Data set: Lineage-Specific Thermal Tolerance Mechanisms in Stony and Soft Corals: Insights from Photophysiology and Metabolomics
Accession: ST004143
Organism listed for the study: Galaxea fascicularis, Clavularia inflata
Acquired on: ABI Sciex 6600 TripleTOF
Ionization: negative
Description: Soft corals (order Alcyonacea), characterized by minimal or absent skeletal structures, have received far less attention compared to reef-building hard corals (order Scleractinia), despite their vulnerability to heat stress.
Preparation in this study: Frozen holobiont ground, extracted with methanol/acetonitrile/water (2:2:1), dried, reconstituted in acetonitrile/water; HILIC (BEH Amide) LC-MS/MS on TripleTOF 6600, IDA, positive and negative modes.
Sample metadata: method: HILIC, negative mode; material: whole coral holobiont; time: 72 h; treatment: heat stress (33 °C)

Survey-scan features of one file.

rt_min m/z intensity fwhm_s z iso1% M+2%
4.38 300.101 2.6e3 6 1 16 -
4.40 178.071 7.8e3 7 - - -
4.40 295.150 3.9e3 6 - - -
4.40 60.017 3.4e3 167 - - -
4.40 685.314 2.5e3 6 - - -
4.40 669.338 2.4e3 6 1 40 -
4.40 334.081 2.2e3 5 - - -
4.40 904.497 1.9e3 4 - - -
4.42 319.112 3.1e3 6 - - -
4.42 358.175 2.7e3 4 - - -
4.42 715.394 2.4e3 4 - - -
4.42 414.237 2.2e3 5 - - -
4.43 220.081 2.0e4 6 - - -
4.43 515.158 7.2e3 6 1 23 -
4.43 240.062 6.8e3 9 - - -
4.43 455.137 5.5e3 7 1 19 -
4.43 119.034 5.4e3 7 - - -
4.43 387.223 2.2e3 4 1 18 -
4.43 454.262 2.0e3 4 - - -
4.43 525.302 1.9e3 4 - - -
4.43 251.103 1.8e3 4 - - -
4.43 428.247 1.7e3 6 - - -
4.44 305.017 6.2e3 4 1 8 -
4.44 231.098 6.1e3 4 - - -
4.44 226.082 5.2e3 7 - - -
4.44 324.191 3.1e3 6 1 19 -
4.44 385.159 2.3e3 4 - - -
4.44 187.072 2.2e3 9 - - -
4.44 610.356 2.0e3 6 1 28 -
4.44 296.097 1.9e3 3 - - -
4.44 373.207 1.7e3 4 - - -
4.45 310.175 1.5e4 3 1 16 -
4.45 173.012 5.9e3 24 1 14 -
4.45 246.045 2.1e3 7 - - -
4.45 235.076 2.0e3 5 - - -
4.46 272.098 1.5e4 7 1 24 15
4.46 288.075 1.4e4 8 1 13 -
4.46 161.045 1.4e4 5 1 6 -
4.46 146.045 7.4e3 4 - - -
4.46 430.085 4.6e3 7 1 26 16
4.46 177.040 3.4e3 8 - - -
4.46 142.050 2.1e3 4 - - -
4.46 378.991 2.1e3 9 - - -
4.46 168.066 2.0e3 11 - - -
4.46 398.127 1.8e3 4 - - -
4.46 414.107 1.8e3 5 - - -
4.46 186.040 1.7e3 6 - - -
4.47 374.991 2.5e4 14 - - -
4.47 343.036 1.9e4 14 - - -
4.47 236.991 8.1e3 24 - - -
4.47 159.014 8.0e3 52 - - -
4.47 220.995 7.7e3 21 1 8 -
4.47 345.034 7.3e3 14 1 26 -
4.47 157.035 5.0e3 21 - - -
4.47 246.064 3.4e3 7 - - -
4.47 222.097 3.1e3 5 - - -
4.47 244.129 2.6e3 4 - - -
4.47 382.132 2.3e3 3 - - -
4.47 446.062 2.3e3 6 - - -
4.47 367.133 2.3e3 3 - - -
4.47 144.030 1.8e3 4 - - -
4.47 989.436 1.7e3 3 1 53 -
4.48 256.058 1.1e4 4 - - -
4.48 517.000 4.4e3 12 1 28 18
4.48 258.056 4.1e3 4 - - -
4.48 467.132 3.0e3 4 - - -
4.48 413.203 1.8e3 6 - - -
4.49 344.037 7.3e3 14 - - -
4.49 416.110 4.3e3 4 - - -
4.49 459.189 3.7e3 4 - - -
4.49 501.023 3.4e3 11 - - -
4.49 318.005 2.4e3 18 - - -
4.50 711.321 3.8e3 4 1 39 -
4.50 318.998 3.1e3 14 - - -
4.50 375.993 3.1e3 14 1 42 -
4.51 301.025 1.0e4 19 - - -
4.51 596.375 6.7e3 3 1 26 -
4.51 555.311 6.6e3 3 1 55 22
4.51 408.196 5.3e3 4 1 13 -
4.51 299.005 2.8e3 14 - - -
4.51 632.293 1.9e3 3 - - -
4.51 504.216 1.8e3 2 - - -
4.52 187.108 2.2e4 4 1 10 60
4.52 365.121 1.2e4 4 1 29 -
4.52 182.031 9.2e3 6 1 5 -
4.52 381.097 6.9e3 4 1 19 -
4.52 265.118 5.7e3 4 - - -
4.52 139.025 5.7e3 6 1 7 -
4.52 141.016 5.5e3 36 - - -
4.52 158.118 4.4e3 4 - - -
4.52 441.117 3.9e3 4 - - -
4.52 659.370 3.8e3 4 1 40 -
4.52 663.369 3.7e3 3 1 37 -
4.52 204.027 3.0e3 22 - - -
4.52 207.113 2.9e3 4 - - -
4.52 523.107 2.8e3 3 - - -
4.52 172.134 2.7e3 4 - - -
4.52 315.038 2.5e3 12 - - -
4.52 237.993 1.9e3 14 - - -
4.52 632.349 1.8e3 3 1 24 -
4.52 469.098 1.8e3 8 - - -
4.53 309.112 3.2e4 3 1 14 7
4.53 402.089 1.2e4 11 1 17 8
4.53 686.954 8.3e3 3 2 80 -
4.53 711.400 2.8e3 3 1 38 -
4.53 405.175 2.4e3 4 - - -
4.53 156.981 2.0e3 26 - - -
4.55 815.424 1.4e4 3 1 35 9
4.55 875.444 1.1e4 3 1 42 13
4.56 317.003 1.1e4 17 - - -
4.56 332.980 5.6e3 16 - - -
4.56 303.024 3.5e3 16 - - -
4.56 274.992 3.4e3 16 - - -
4.56 132.981 2.4e3 51 - - -
4.57 302.026 3.4e3 13 - - -
4.57 601.195 2.1e3 4 - - -
4.57 290.971 2.0e3 19 - - -
4.57 664.190 1.8e3 7 - - -
4.58 174.992 2.1e4 36 - - -
4.58 283.078 8.7e3 11 - - -
4.58 691.328 2.7e3 3 1 30 -
4.58 258.145 2.7e3 3 - - -
4.63 259.012 1.8e4 5 - - -
4.64 290.055 2.7e3 6 - - -
4.64 306.032 2.3e3 10 - - -
4.64 615.306 2.1e3 6 - - -
4.64 214.068 1.9e3 4 - - -
4.65 787.392 1.4e4 3 1 38 8
4.65 148.043 4.6e3 15 - - -
4.66 847.413 9.6e3 3 1 44 -
4.66 205.064 3.6e3 5 - - -
4.67 237.997 2.2e3 3 - - -
4.67 942.419 2.0e3 4 1 47 -
4.68 494.116 9.6e3 4 1 13 -
4.68 331.023 7.4e3 3 - - -
4.68 309.041 6.8e3 3 - - -
4.68 236.007 5.6e3 3 - - -
4.68 251.985 3.8e3 3 - - -
4.68 238.992 3.0e3 6 - - -
4.68 707.338 2.4e3 4 1 52 -
4.68 312.005 2.1e3 4 - - -
4.68 749.382 2.0e3 3 - - -
4.69 260.022 6.8e3 4 - - -
4.69 399.221 2.4e3 4 - - -
4.70 300.065 6.1e3 4 - - -
4.70 342.069 5.4e3 4 - - -
4.70 610.055 4.5e3 3 1 21 -
4.70 283.263 3.5e3 63 - - -
4.70 175.999 2.6e3 6 - - -
4.70 185.022 2.2e3 3 - - -
4.71 250.037 5.3e3 4 1 12 -
4.71 558.347 5.0e3 3 1 28 -
4.71 381.083 4.3e3 7 - - -
4.71 335.062 4.0e3 10 - - -
4.71 79.957 3.9e3 5 - - -
4.71 464.104 3.5e3 4 - - -
4.71 268.048 2.2e3 5 - - -
4.71 397.114 2.1e3 6 - - -
4.71 527.141 1.9e3 5 - - -
4.71 281.996 1.8e3 4 - - -
4.72 124.007 3.2e4 4 1 3 5
4.72 586.318 4.3e3 3 - - -
4.72 189.040 3.6e3 3 - - -
4.72 555.152 2.2e3 5 - - -
4.72 365.088 2.0e3 12 - - -
4.72 267.145 1.9e3 6 - - -
4.72 273.027 1.9e3 6 - - -
4.72 471.077 1.7e3 9 - - -
4.73 308.097 1.2e4 4 1 15 -
4.73 283.028 8.8e3 20 1 18 -
4.73 863.243 5.9e3 5 1 69 41
4.73 199.072 2.6e3 3 - - -
4.73 146.045 2.4e3 3 - - -
4.74 215.032 9.9e3 13 - - -
4.74 674.332 2.1e3 4 - - -
4.74 173.056 1.9e3 4 - - -
4.75 1185.658 1.1e4 2 1 57 22
4.76 663.276 1.3e4 4 1 37 7
4.76 158.045 8.9e3 4 - - -
4.76 175.024 4.7e3 11 - - -
4.76 363.073 4.0e3 7 - - -
4.76 282.032 1.8e3 9 - - -
4.77 242.051 6.9e3 14 - - -
4.77 427.123 4.7e3 7 1 20 -
4.77 531.239 2.3e3 3 - - -
4.78 218.103 5.5e3 5 1 10 -
4.78 193.035 4.9e3 9 - - -
4.78 261.046 1.8e3 8 - - -
4.79 147.029 2.3e3 11 - - -
4.79 328.105 1.9e3 11 - - -
4.79 355.087 1.9e3 8 - - -
4.79 285.040 1.8e3 8 - - -
4.80 426.107 2.8e3 14 - - -
4.80 302.072 2.6e3 7 - - -
4.81 295.060 3.0e4 4 1 13 7
4.82 369.117 2.0e4 12 1 18 5
4.82 337.080 2.4e3 6 - - -
4.83 210.088 2.6e4 4 1 10 -
4.83 181.071 6.1e3 10 - - -
4.83 670.422 2.7e3 5 - - -
4.83 278.980 2.6e3 14 - - -
4.84 173.093 4.7e3 4 - - -
4.84 351.071 4.1e3 5 - - -
4.84 464.185 2.4e3 4 - - -
4.84 246.042 2.4e3 8 - - -
4.85 237.090 1.0e4 4 1 11 -
4.85 258.082 3.9e3 7 1 26 16
4.85 239.076 3.8e3 12 - - -
4.85 396.097 2.5e3 6 - - -
4.85 246.044 2.5e3 13 - - -
4.85 143.035 2.1e3 9 - - -
4.85 288.119 2.0e3 2 - - -
4.85 416.213 1.9e3 4 - - -
4.87 316.088 3.1e4 6 1 10 4
4.87 61.989 3.0e4 49 - - -
4.87 116.071 2.7e4 8 1 5 -
4.87 265.147 2.0e4 39 1 12 -
4.87 216.033 1.5e4 5 - - -
4.87 161.045 7.0e3 13 1 6 -
4.87 621.202 6.6e3 4 1 23 -
4.87 547.166 4.6e3 12 1 17 -
4.87 177.040 3.8e3 18 - - -
4.87 357.066 3.7e3 6 - - -
4.87 462.093 3.3e3 4 1 32 -
4.87 444.115 3.3e3 9 - - -
4.87 202.053 2.9e3 21 - - -
4.87 113.024 2.8e3 12 - - -
4.87 275.067 2.8e3 6 - - -
4.87 274.060 2.7e3 7 - - -
4.87 514.178 2.7e3 4 - - -
4.87 470.132 2.5e3 4 1 29 -
4.87 370.169 2.5e3 5 - - -
4.87 296.134 2.2e3 6 - - -
4.87 695.237 2.2e3 4 - - -
4.88 440.143 2.6e4 5 - - -
4.88 515.176 1.2e4 4 1 24 4
4.88 264.054 4.1e3 10 - - -
4.88 89.024 4.0e3 13 - - -
4.88 518.151 2.3e3 5 - - -
4.88 144.030 2.1e3 15 - - -
4.88 433.155 2.0e3 4 1 45 -
4.88 507.196 1.9e3 3 - - -
4.89 505.142 2.4e4 4 1 20 36
4.89 303.065 4.7e3 4 1 16 -
4.89 686.206 3.4e3 4 - - -
4.89 735.322 2.8e3 4 - - -
4.89 446.094 2.1e3 4 - - -
4.89 282.145 1.9e3 3 - - -
4.90 657.213 6.2e3 4 1 58 -
4.90 139.033 4.5e3 4 - - -
4.90 183.022 4.4e3 4 - - -
4.90 188.056 4.1e3 4 - - -
4.90 242.096 3.0e3 5 - - -
4.90 124.009 2.1e3 4 - - -
4.90 293.068 2.1e3 6 - - -
4.90 155.028 2.0e3 4 - - -
4.91 738.266 2.3e3 4 - - -
4.92 491.136 2.5e3 5 - - -
4.92 890.409 1.9e3 5 1 55 -
4.93 268.093 3.3e4 5 1 12 2
4.93 474.217 5.7e3 4 1 19 -
4.93 854.436 4.3e3 4 1 54 -
4.93 917.431 4.2e3 4 1 51 -
4.93 250.082 3.6e3 5 - - -
4.94 307.082 3.6e3 4 - - -
4.95 119.034 9.5e3 4 - - -
4.95 247.062 5.4e3 3 - - -
4.95 233.047 3.9e3 4 - - -
4.95 158.119 2.3e3 4 - - -
4.96 295.117 4.7e3 4 1 14 -
4.96 405.197 4.2e3 4 1 23 -
4.96 114.936 4.2e3 92 - - -
4.96 223.008 3.2e3 4 - - -
4.96 335.061 2.1e3 11 - - -
4.97 487.249 2.2e3 3 - - -
4.98 402.113 6.0e3 4 1 18 30
4.98 456.292 2.6e3 3 1 36 -
4.98 632.291 2.2e3 4 - - -
4.98 383.102 2.1e3 5 - - -
4.98 253.129 1.8e3 4 - - -
4.99 158.045 2.4e3 6 - - -
5.00 351.096 3.7e3 4 - - -
5.01 449.200 4.7e3 2 - - -
5.01 315.037 3.1e3 5 - - -
5.01 239.092 1.7e3 4 - - -
5.03 415.127 2.7e3 6 - - -
5.03 642.416 2.7e3 4 - - -
5.04 114.056 1.7e4 7 1 5 -
5.04 244.093 7.7e3 3 - - -
5.04 193.071 3.4e3 4 - - -
5.04 865.257 3.2e3 4 1 69 42
5.04 256.067 1.9e3 8 - - -
5.05 648.345 1.7e4 4 1 39 42
5.05 353.987 9.8e3 2 1 9 12
5.05 878.523 4.7e3 4 1 57 15
5.05 214.071 3.8e3 8 - - -
5.06 223.081 6.8e3 5 1 8 -
5.06 260.106 5.3e3 10 - - -
5.06 272.070 3.1e3 6 - - -
5.06 557.179 1.9e3 5 - - -
5.07 163.060 6.6e3 5 1 6 -
5.07 262.987 2.5e3 12 - - -
5.08 230.078 2.2e3 3 - - -
5.09 274.103 1.4e4 4 1 10 -
5.09 304.032 8.1e3 4 - - -
5.10 259.013 2.5e3 4 - - -
5.10 642.177 2.5e3 3 - - -
5.11 679.301 3.6e3 4 1 35 -
5.12 116.930 5.9e3 49 - - -
5.12 189.087 2.4e3 4 - - -
5.12 618.359 2.0e3 4 - - -
5.13 405.113 1.5e4 4 1 17 -
5.13 441.088 4.1e3 4 1 19 34
5.13 465.133 2.3e3 4 - - -
5.14 245.150 7.9e3 4 1 7 -
5.14 337.904 6.8e3 32 1 6 -
5.14 319.186 3.1e3 4 - - -
5.14 172.957 2.4e3 20 - - -
5.14 321.166 2.3e3 4 - - -
5.14 259.165 2.2e3 4 - - -
5.15 200.092 3.1e3 4 - - -
5.16 441.138 4.3e3 6 - - -
5.16 476.233 4.0e3 3 - - -
5.17 316.087 8.7e3 6 1 8 -
5.17 668.315 8.0e3 6 1 33 -
5.17 315.130 7.2e3 3 - - -
5.17 313.113 6.1e3 6 1 14 -
5.17 691.360 4.4e3 4 1 27 -
5.17 289.068 4.1e3 5 - - -
5.17 628.363 3.8e3 4 1 29 -
5.19 167.020 1.2e4 2 - - -
5.19 452.109 2.5e3 3 - - -
5.20 402.087 2.8e3 6 1 17 -
5.21 675.371 5.2e3 3 - - -
5.22 295.117 1.1e4 7 - - -
5.22 416.129 5.0e3 5 - - -
5.22 406.160 2.6e3 2 - - -
5.22 560.872 2.5e3 29 - - -
5.23 428.140 2.7e4 4 - - -
5.23 488.161 8.1e3 4 - - -
5.23 339.903 3.1e3 27 - - -
5.23 406.997 2.7e3 3 - - -
5.24 256.093 5.6e3 2 - - -
5.24 464.115 5.4e3 4 - - -
5.24 694.291 2.4e3 4 1 21 -
5.24 436.075 2.4e3 7 - - -
5.24 154.947 2.1e3 19 - - -
5.25 194.905 4.8e3 15 1 14 -
5.25 319.990 2.2e3 3 - - -
5.27 437.071 8.8e3 7 1 17 -
5.27 455.083 7.1e3 5 - - -
5.27 462.090 3.1e3 3 - - -
5.28 374.202 4.2e3 3 - - -
5.28 618.275 2.6e3 2 1 57 29
5.28 388.099 2.5e3 5 1 27 63
5.28 569.247 2.4e3 6 - - -
5.28 216.051 2.2e3 21 - - -
5.29 673.229 2.8e4 3 1 31 -
5.29 511.151 2.4e4 2 - - -
5.29 344.007 2.3e4 3 1 22 -
5.29 348.055 2.0e4 3 1 10 -
5.29 182.082 1.0e4 4 - - -
5.29 329.059 9.5e3 2 - - -
5.29 497.155 9.3e3 2 - - -
5.29 167.058 8.9e3 4 - - -
5.29 307.076 6.5e3 2 1 12 -
5.29 326.075 6.5e3 3 - - -
5.29 270.078 5.0e3 3 - - -
5.29 266.062 4.5e3 3 - - -
5.29 347.059 3.5e3 4 - - -
5.29 342.051 3.3e3 4 - - -
5.29 584.179 3.0e3 2 - - -
5.29 510.234 2.8e3 3 - - -
5.29 381.083 2.8e3 11 - - -
5.30 226.071 2.1e4 4 - - -
5.30 611.228 1.9e4 4 1 19 4
5.30 200.092 1.4e4 4 - - -
5.30 168.066 6.6e3 4 - - -
5.30 243.312 6.2e3 3 - - -
5.30 185.069 2.3e3 3 - - -
5.33 419.061 9.3e3 4 1 21 -
5.33 205.082 6.4e3 3 - - -
5.33 363.072 4.5e3 4 - - -
5.33 396.126 3.7e3 4 - - -
5.33 497.017 3.2e3 3 - - -
5.33 211.082 2.5e3 3 - - -
5.33 418.066 2.5e3 2 - - -
5.34 264.053 1.2e4 3 1 10 -
5.34 260.106 1.8e3 5 - - -
5.34 186.076 1.7e3 3 - - -
5.35 162.022 4.1e3 5 1 11 -
5.35 408.096 2.8e3 4 - - -
5.35 364.105 2.4e3 4 - - -
5.36 330.119 3.7e3 4 1 10 -
5.36 242.078 1.9e3 3 - - -
5.39 318.022 2.2e3 3 - - -
5.41 141.067 2.0e3 4 - - -
5.43 636.693 5.5e3 7 - - -
5.43 557.338 2.8e3 4 - - -
5.43 1037.503 1.9e3 4 - - -
